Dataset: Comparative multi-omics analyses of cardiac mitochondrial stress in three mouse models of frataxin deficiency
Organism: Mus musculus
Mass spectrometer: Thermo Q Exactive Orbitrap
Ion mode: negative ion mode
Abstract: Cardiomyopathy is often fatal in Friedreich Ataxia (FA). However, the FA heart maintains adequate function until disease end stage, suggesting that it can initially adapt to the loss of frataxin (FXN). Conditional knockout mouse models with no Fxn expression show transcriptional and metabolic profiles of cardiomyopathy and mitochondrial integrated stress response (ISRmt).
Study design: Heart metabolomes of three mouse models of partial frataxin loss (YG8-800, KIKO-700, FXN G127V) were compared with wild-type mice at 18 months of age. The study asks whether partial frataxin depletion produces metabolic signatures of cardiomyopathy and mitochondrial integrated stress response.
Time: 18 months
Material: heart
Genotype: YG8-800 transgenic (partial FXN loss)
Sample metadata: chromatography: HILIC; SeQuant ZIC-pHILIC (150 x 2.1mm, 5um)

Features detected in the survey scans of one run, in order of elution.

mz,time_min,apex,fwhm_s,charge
192.103,12.88,2.8e4,214,-
294.872,12.88,2.5e4,8,-
152.986,12.88,2.3e4,19,-
358.948,12.88,2.2e4,10,-
96.973,12.90,9.4e4,24,-
534.803,12.90,7.0e4,37,-
179.056,12.90,2.5e4,21,-
672.912,12.90,2.5e4,11,-
560.140,12.90,2.4e4,6,-
253.217,12.90,2.2e4,52,-
451.049,12.90,2.2e4,11,-
197.895,12.92,1.8e5,27,-
476.958,12.92,6.6e4,18,-
252.952,12.92,5.1e4,24,-
198.893,12.92,4.3e4,24,-
314.993,12.92,4.1e4,24,-
335.879,12.92,2.8e4,21,-
137.940,12.94,1.7e5,27,-
137.036,12.94,1.4e5,183,-
432.856,12.94,5.7e4,32,-
177.032,12.94,3.6e4,32,-
119.030,12.94,3.6e4,42,-
356.579,12.94,3.5e4,20,-
149.988,12.94,2.6e4,24,-
160.976,12.94,2.4e4,22,-
170.997,12.96,1.7e5,63,-
178.884,12.96,8.2e4,28,-
233.066,12.96,3.9e4,12,-
187.987,12.96,3.1e4,32,-
714.166,12.96,2.9e4,14,-
193.953,12.96,2.6e4,19,-
131.046,12.96,2.3e4,80,-
185.045,12.96,2.1e4,23,-
629.135,12.99,7.1e4,10,-
289.033,12.99,6.9e4,13,-
630.818,12.99,5.3e4,37,-
241.060,12.99,4.9e4,17,-
378.981,12.99,3.4e4,18,-
728.795,12.99,3.0e4,21,-
112.988,12.99,2.1e4,33,-
532.842,13.01,1.1e5,27,-
194.900,13.01,7.6e4,33,-
222.008,13.01,6.0e4,14,-
289.017,13.01,4.0e4,10,-
387.010,13.01,3.9e4,10,-
153.056,13.01,2.3e4,22,-
240.018,13.03,8.5e4,13,-
304.991,13.03,6.7e4,27,-
149.061,13.03,2.5e4,35,-
198.899,13.05,2.5e4,22,-
118.999,13.05,2.3e4,16,-
163.025,13.07,2.2e5,23,-
250.003,13.07,7.4e4,12,-
308.058,13.07,7.4e4,48,-
352.890,13.07,6.6e4,21,-
171.030,13.07,5.6e4,16,-
554.823,13.07,3.0e4,23,-
406.034,13.07,2.9e4,38,-
384.061,13.07,2.6e4,8,-
251.052,13.07,2.5e4,16,-
474.812,13.07,2.4e4,16,-
242.991,13.09,9.2e4,10,-
394.846,13.09,5.7e4,14,-
414.858,13.09,4.4e4,31,-
412.870,13.09,4.4e4,40,-
632.780,13.09,4.2e4,26,-
208.018,13.09,4.1e4,22,-
284.947,13.09,3.5e4,8,-
425.081,13.09,3.4e4,12,-
458.853,13.09,3.3e4,27,-
130.999,13.09,2.8e4,9,-
314.019,13.12,1.4e5,25,-
314.880,13.12,9.7e4,16,-
172.025,13.12,6.9e4,16,-
255.913,13.12,3.1e4,22,-
158.127,13.12,2.4e4,32,-
441.069,13.12,2.3e4,14,-
122.025,13.14,2.3e5,46,-
210.008,13.14,6.9e4,12,-
119.039,13.14,4.2e4,28,-
177.047,13.14,3.1e4,28,-
504.012,13.14,2.8e4,34,-
354.838,13.14,2.7e4,17,-
109.008,13.14,2.2e4,21,-
434.864,13.16,1.2e5,28,-
198.918,13.16,1.0e5,31,-
236.903,13.16,9.3e4,23,-
454.838,13.16,5.8e4,22,-
252.924,13.16,4.2e4,16,-
134.036,13.16,2.2e4,40,-
336.887,13.18,1.4e5,21,-
272.947,13.18,6.6e4,18,-
456.846,13.18,3.5e4,15,-
313.104,13.18,3.4e4,31,-
119.039,13.18,3.2e4,32,-
232.902,13.18,2.6e4,28,-
652.800,13.18,2.6e4,18,-
574.797,13.18,2.2e4,12,-
181.062,13.18,2.1e4,13,-
404.053,13.20,3.9e4,16,-
434.851,13.20,2.7e4,18,-
132.974,13.22,1.5e5,6,-
338.989,13.22,1.2e5,13,-
356.862,13.22,4.0e4,17,-
342.558,13.22,3.0e4,8,-
686.122,13.22,2.9e4,12,-
436.840,13.22,2.6e4,16,-
118.918,13.22,2.3e4,32,-
241.012,13.25,1.7e5,12,-
298.931,13.25,6.2e4,22,-
115.000,13.25,3.7e4,5,-
139.040,13.25,3.3e4,333,-
238.977,13.27,1.1e5,13,-
237.981,13.27,3.1e4,10,-
308.992,13.29,2.2e5,8,-
274.025,13.29,1.8e5,8,-
252.973,13.29,1.5e5,9,-
236.988,13.29,7.3e4,15,-
232.939,13.29,6.7e4,12,-
266.968,13.29,6.1e4,19,-
350.950,13.29,5.9e4,8,-
268.916,13.29,4.0e4,10,-
351.037,13.29,3.9e4,12,-
289.018,13.29,3.7e4,5,-
308.968,13.29,3.7e4,18,-
372.932,13.29,2.9e4,6,-
579.987,13.29,2.6e4,9,-
333.027,13.29,2.6e4,8,-
124.052,13.29,2.3e4,46,-
267.036,13.29,2.1e4,8,-
122.025,13.31,2.1e5,6,-
386.969,13.31,9.8e4,9,-
290.981,13.31,3.4e4,8,-
215.018,13.31,2.2e4,6,-
133.054,13.33,1.8e5,12,-
476.958,13.33,9.2e4,13,-
349.022,13.33,5.2e4,13,-
498.940,13.33,3.3e4,9,-
145.087,13.33,2.6e4,114,-
384.034,13.33,2.3e4,10,-
460.028,13.35,1.2e5,13,-
316.954,13.35,7.9e4,18,-
303.012,13.35,6.9e4,14,-
574.936,13.35,4.8e4,11,-
167.002,13.35,4.6e4,18,-
194.997,13.35,3.9e4,11,-
401.030,13.35,3.7e4,9,-
482.010,13.35,3.4e4,9,-
314.965,13.35,3.2e4,14,-
123.045,13.35,2.6e4,37,-
72.009,13.35,2.3e4,125,-
164.035,13.37,6.1e4,452,-
111.971,13.37,4.2e4,17,-
99.045,13.37,3.4e4,46,-
364.082,13.37,3.0e4,10,-
685.006,13.37,2.8e4,15,-
163.004,13.37,2.1e4,33,-
122.025,13.39,2.3e5,102,-
393.044,13.39,1.6e5,10,-
454.976,13.39,1.3e5,11,-
378.981,13.39,1.1e5,14,-
535.037,13.39,1.1e5,10,1
341.025,13.39,8.5e4,13,-
127.003,13.39,7.7e4,9,-
429.020,13.39,6.8e4,9,-
622.080,13.39,6.0e4,10,-
144.045,13.39,3.6e4,50,-
119.039,13.39,2.9e4,9,-
177.019,13.39,2.9e4,50,-
639.011,13.39,2.8e4,6,-
125.900,13.39,2.1e4,20,-
185.045,13.39,2.1e4,20,-
416.966,13.41,1.3e5,13,-
138.056,13.41,3.5e4,106,-
541.034,13.41,3.2e4,8,-
469.060,13.41,2.9e4,8,-
281.004,13.41,2.4e4,5,-
825.077,13.41,2.4e4,6,-
617.029,13.41,2.1e4,6,-
71.014,13.44,2.4e5,22,-
358.948,13.44,1.7e5,11,1
182.997,13.44,7.3e4,11,-
358.027,13.44,6.7e4,11,-
451.049,13.44,5.5e4,10,-
199.001,13.44,5.2e4,11,-
212.980,13.44,4.4e4,15,-
150.001,13.44,4.2e4,8,-
393.490,13.44,3.2e4,6,-
701.942,13.44,3.1e4,16,-
885.975,13.44,3.1e4,8,-
117.075,13.44,2.9e4,321,-
869.045,13.44,2.6e4,5,-
129.970,13.44,2.1e4,23,-
766.018,13.46,2.0e5,9,1
467.044,13.46,1.4e5,10,1
294.484,13.46,8.5e4,15,-
296.008,13.46,5.6e4,27,-
437.034,13.46,4.5e4,10,-
536.068,13.46,4.3e4,11,-
202.026,13.46,4.3e4,23,-
138.031,13.46,3.5e4,40,-
496.933,13.46,3.2e4,11,-
337.000,13.46,3.0e4,18,-
247.166,13.46,3.0e4,14,-
347.002,13.46,2.3e4,13,-
138.980,13.46,2.2e4,16,-
130.059,13.46,2.2e4,8,-
257.007,13.46,2.1e4,10,-
427.026,13.48,1.3e5,16,1
177.004,13.48,1.0e5,21,-
516.973,13.48,9.3e4,13,2
788.000,13.48,7.1e4,10,-
587.030,13.48,3.2e4,14,-
175.025,13.48,3.2e4,15,-
281.463,13.48,2.3e4,10,-
316.937,13.48,2.1e4,9,-
127.004,13.50,6.7e4,11,-
234.941,13.50,5.7e4,15,-
312.463,13.50,4.5e4,13,-
311.469,13.50,3.5e4,11,-
177.032,13.50,3.2e4,29,-
158.925,13.50,3.1e4,16,-
168.067,13.50,2.6e4,126,-
149.009,13.50,2.6e4,8,-
527.970,13.52,2.9e5,22,-
603.965,13.52,2.5e5,18,1
252.491,13.52,2.0e5,13,-
264.473,13.52,1.2e5,14,-
387.081,13.52,9.5e4,11,-
249.062,13.52,5.1e4,14,-
565.956,13.52,4.6e4,14,-
349.054,13.52,4.2e4,13,-
609.961,13.52,3.8e4,23,-
566.957,13.52,2.8e4,9,-
645.922,13.52,2.7e4,18,-
126.500,13.52,2.6e4,10,-
627.927,13.52,2.3e4,19,-
298.024,13.52,2.1e4,9,-
124.004,13.54,1.2e5,318,-
250.973,13.54,9.3e4,11,-
274.872,13.54,8.7e4,22,-
432.558,13.54,4.4e4,11,-
663.025,13.54,3.3e4,16,-
144.038,13.54,2.3e4,56,-
626.935,13.54,2.3e4,13,-
429.051,13.54,2.2e4,41,-
625.949,13.56,2.5e5,24,1
723.924,13.56,5.7e4,27,-
647.931,13.56,5.6e4,23,-
583.966,13.56,3.5e4,13,-
576.952,13.56,3.3e4,13,-
137.987,13.56,2.6e4,32,-
252.992,13.56,2.3e4,11,-
136.964,13.58,1.8e5,81,-
500.972,13.58,1.5e5,11,-
135.024,13.58,5.2e4,10,-
862.026,13.58,2.4e4,10,-
179.020,13.58,2.3e4,14,-
280.013,13.60,1.0e5,26,-
480.972,13.60,9.2e4,10,-
314.880,13.60,7.3e4,22,-
840.045,13.60,6.4e4,13,1
542.928,13.60,4.3e4,9,-
528.974,13.60,3.6e4,19,-
620.021,13.60,2.2e4,11,-
549.952,13.62,4.4e4,19,-
564.063,13.62,3.7e4,12,-
208.028,13.62,2.5e4,11,-
179.056,13.62,2.2e4,165,-
163.004,13.62,2.1e4,242,-
522.953,13.65,3.7e4,12,-
764.050,13.65,2.9e4,14,-
424.977,13.67,5.3e4,13,-
304.982,13.67,5.3e4,17,-
745.905,13.67,3.2e4,24,-
119.039,13.67,3.2e4,60,-
389.958,13.67,2.3e4,15,-
390.955,13.69,9.5e4,18,-
207.007,13.69,4.5e4,21,-
312.977,13.69,2.1e4,6,-
346.948,13.71,1.2e5,18,-
328.937,13.71,1.2e5,15,-
135.024,13.71,1.2e5,14,-
304.991,13.71,6.6e4,15,-
135.037,13.71,4.4e4,24,-
134.989,13.71,4.3e4,9,-
364.958,13.71,3.1e4,19,-
415.037,13.73,2.6e5,10,1
422.026,13.73,1.7e5,9,-
344.986,13.73,1.1e5,19,-
228.996,13.73,1.0e5,14,-
388.966,13.73,6.6e4,37,-
150.001,13.73,4.0e4,47,-
456.993,13.73,3.2e4,6,-
338.066,13.75,1.7e5,22,-
326.973,13.75,7.1e4,13,-
157.011,13.75,3.6e4,9,-
348.955,13.75,3.5e4,10,-
306.940,13.77,1.2e5,14,-
310.988,13.77,9.2e4,27,-
361.008,13.77,7.1e4,10,-
261.073,13.77,4.7e4,10,-
309.992,13.77,2.3e4,22,-
135.026,13.82,6.9e4,17,-
127.004,13.82,6.7e4,12,-
135.071,13.82,4.6e4,27,-
288.084,13.82,2.9e4,17,-
149.988,13.82,2.5e4,106,-
392.077,13.84,3.8e4,14,-
182.046,13.84,3.1e4,314,-
139.999,13.84,2.5e4,135,-
189.124,13.88,5.6e4,16,-
484.027,13.88,4.1e4,13,-
219.051,13.88,3.5e4,16,-
633.127,13.90,2.8e5,13,1
402.011,13.90,2.8e5,14,1
282.029,13.90,9.8e4,12,-
151.999,13.90,2.8e4,174,-
203.056,13.90,2.1e4,76,-
709.121,13.93,1.7e5,14,1
731.104,13.93,1.1e5,14,1
655.109,13.93,6.6e4,13,-
829.080,13.93,3.7e4,13,-
851.061,13.93,2.3e4,10,-
146.046,13.95,1.7e5,13,-
306.067,13.95,1.1e5,14,2
247.057,13.95,7.2e4,9,-
753.085,13.95,4.3e4,14,-
184.061,13.95,3.5e4,290,-
168.005,13.95,3.0e4,69,-
229.046,13.95,2.2e4,6,-
254.991,13.97,1.4e5,13,-
190.036,13.97,1.1e5,12,-
404.014,13.97,5.1e4,23,-
167.035,13.97,4.5e4,387,-
635.125,13.97,2.5e4,10,-
152.002,13.99,1.7e5,12,-
217.072,13.99,2.2e4,21,-
153.019,14.01,7.8e4,451,-
127.004,14.01,6.4e4,9,-
177.019,14.01,2.9e4,69,-
393.008,14.03,2.6e5,21,1
362.997,14.03,6.3e4,12,-
287.963,14.03,2.1e4,9,-
154.975,14.06,2.5e5,15,-
370.979,14.06,1.1e5,9,-
340.940,14.06,7.7e4,17,-
232.952,14.06,6.1e4,15,-
206.031,14.06,4.7e4,20,-
324.919,14.06,4.2e4,15,-
395.023,14.06,3.5e4,15,-
340.968,14.06,2.8e4,9,-
326.927,14.06,2.5e4,16,-
402.921,14.06,2.4e4,9,-
262.963,14.08,2.3e5,22,-
226.942,14.08,1.8e5,16,-
282.963,14.08,1.0e5,15,-
288.959,14.08,7.6e4,20,-
206.968,14.08,7.1e4,17,-
284.911,14.08,6.8e4,13,-
377.013,14.08,5.9e4,15,-
366.937,14.08,4.6e4,20,-
177.032,14.08,3.5e4,65,-
310.930,14.08,3.1e4,24,-
325.519,14.08,2.8e4,13,-
222.972,14.08,2.5e4,7,-
342.929,14.08,2.5e4,16,-
222.008,14.08,2.3e4,8,-
325.071,14.10,3.6e4,11,-
149.009,14.12,8.2e4,17,-
304.945,14.12,4.8e4,17,-
403.555,14.12,2.8e4,13,-
276.895,14.12,2.6e4,35,-
235.046,14.15,7.9e4,13,-
410.880,14.17,2.9e4,48,-
236.023,14.19,1.1e5,11,-
246.062,14.19,5.0e4,12,-
161.009,14.19,4.5e4,32,-
240.019,14.19,2.8e4,9,-
468.958,14.19,2.8e4,20,-
252.924,14.21,1.6e5,20,-
588.075,14.21,7.5e4,13,-
179.020,14.21,3.2e4,29,-
138.980,14.21,2.7e4,29,-
348.912,14.21,2.4e4,19,-
316.034,14.21,2.4e4,12,-
175.946,14.21,2.3e4,28,-
197.895,14.21,2.3e4,43,-
282.993,14.21,2.2e4,23,-
312.008,14.23,1.1e5,21,-
303.083,14.23,5.4e4,13,-
275.088,14.23,4.7e4,11,-
389.985,14.23,4.4e4,20,-
100.988,14.23,2.9e4,23,-
444.033,14.23,2.3e4,26,-
390.981,14.26,1.8e5,21,1
131.083,14.26,1.2e5,15,-
234.914,14.26,7.0e4,20,-
330.902,14.26,4.8e4,21,-
314.880,14.28,5.6e4,21,-
